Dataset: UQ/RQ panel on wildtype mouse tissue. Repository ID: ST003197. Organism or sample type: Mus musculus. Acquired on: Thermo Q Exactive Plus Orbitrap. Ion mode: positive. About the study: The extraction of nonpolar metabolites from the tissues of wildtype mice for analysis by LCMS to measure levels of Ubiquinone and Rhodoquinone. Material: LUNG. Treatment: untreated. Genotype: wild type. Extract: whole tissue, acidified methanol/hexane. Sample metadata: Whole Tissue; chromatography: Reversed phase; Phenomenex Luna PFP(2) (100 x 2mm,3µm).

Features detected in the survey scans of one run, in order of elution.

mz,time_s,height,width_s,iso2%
957.716,530,2.9e4,3,-
796.661,530,2.9e4,2,-
783.587,530,2.8e4,2,-
888.739,530,2.7e4,3,-
753.496,530,2.4e4,7,-
677.480,530,3.9e4,4,-
786.601,530,3.2e4,20,-
679.465,530,3.2e4,5,-
834.581,530,3.1e4,1,-
954.729,530,2.6e4,3,-
609.352,530,2.3e4,4,-
924.747,531,5.3e4,2,-
827.608,531,3.0e4,3,-
735.590,532,2.3e4,1,-
834.595,532,2.5e4,3,-
649.437,532,4.2e4,1,-
616.626,532,3.2e4,1,-
796.537,532,2.4e4,3,-
782.574,532,2.3e4,6,-
621.432,532,4.3e4,1,-
901.702,532,3.1e4,2,-
793.549,532,2.8e4,2,-
834.584,532,2.6e4,1,-
965.705,532,2.3e4,1,-
963.722,532,2.6e4,5,-
925.717,532,6.4e4,3,-
814.651,533,3.8e4,1,-
899.734,533,5.2e4,1,-
900.662,533,2.7e4,2,-
783.573,533,2.6e4,2,-
735.567,533,2.5e4,2,-
840.672,533,3.1e4,1,-
851.567,534,2.3e4,3,-
648.473,534,2.7e4,10,-
925.705,534,6.6e4,2,-
839.664,534,3.2e4,4,-
809.547,534,2.5e4,2,-
793.561,534,3.0e4,2,-
968.662,534,2.7e4,7,-
675.489,534,2.6e4,2,-
621.432,534,5.0e4,1,-
967.647,534,4.0e4,1,-
950.663,534,3.8e4,6,-
757.590,534,3.7e4,4,-
771.538,534,2.5e4,1,-
965.722,534,2.5e4,1,-
810.588,535,4.0e4,11,-
833.563,535,3.1e4,11,-
969.733,535,2.5e4,2,-
789.551,535,2.3e4,1,-
665.455,535,4.6e4,1,-
701.397,535,3.9e4,10,-
743.415,535,2.4e4,2,-
973.741,535,2.3e4,6,-
899.716,535,6.1e4,3,-
955.723,535,3.8e4,5,-
833.422,535,3.2e4,17,-
743.437,535,2.7e4,4,-
853.584,535,2.7e4,3,-
783.562,535,2.4e4,2,-
784.584,535,2.3e4,2,-
623.379,535,2.3e4,5,-
930.706,535,2.9e4,5,-
775.428,535,2.9e4,3,-
621.443,536,4.9e4,1,-
872.744,536,4.2e4,16,-
916.695,536,4.0e4,5,-
793.552,536,3.5e4,7,-
827.601,536,3.2e4,3,-
963.729,536,3.2e4,2,-
671.467,536,3.1e4,15,-
788.604,536,3.0e4,2,-
846.622,536,2.7e4,10,-
888.758,536,2.7e4,2,-
774.448,536,6.8e4,5,-
855.639,536,6.3e4,3,-
731.541,536,5.4e4,29,-
967.656,536,5.2e4,2,-
785.580,536,5.1e4,40,-
649.442,536,5.1e4,18,-
813.617,536,5.1e4,5,-
817.614,536,5.0e4,6,-
906.653,536,4.6e4,31,-
757.569,536,4.4e4,2,-
839.655,536,4.3e4,2,-
677.474,536,4.2e4,14,-
631.533,536,4.2e4,25,-
946.729,536,4.1e4,19,-
902.689,536,3.9e4,6,-
900.686,536,3.8e4,2,-
969.718,536,3.8e4,2,-
786.600,536,3.8e4,4,-
814.650,536,3.8e4,4,-
942.725,536,3.8e4,13,-
635.421,536,3.7e4,4,-
645.450,536,3.5e4,7,-
959.722,536,3.2e4,1,-
748.533,536,3.2e4,4,-
761.592,536,3.2e4,22,-
675.502,536,3.1e4,14,-
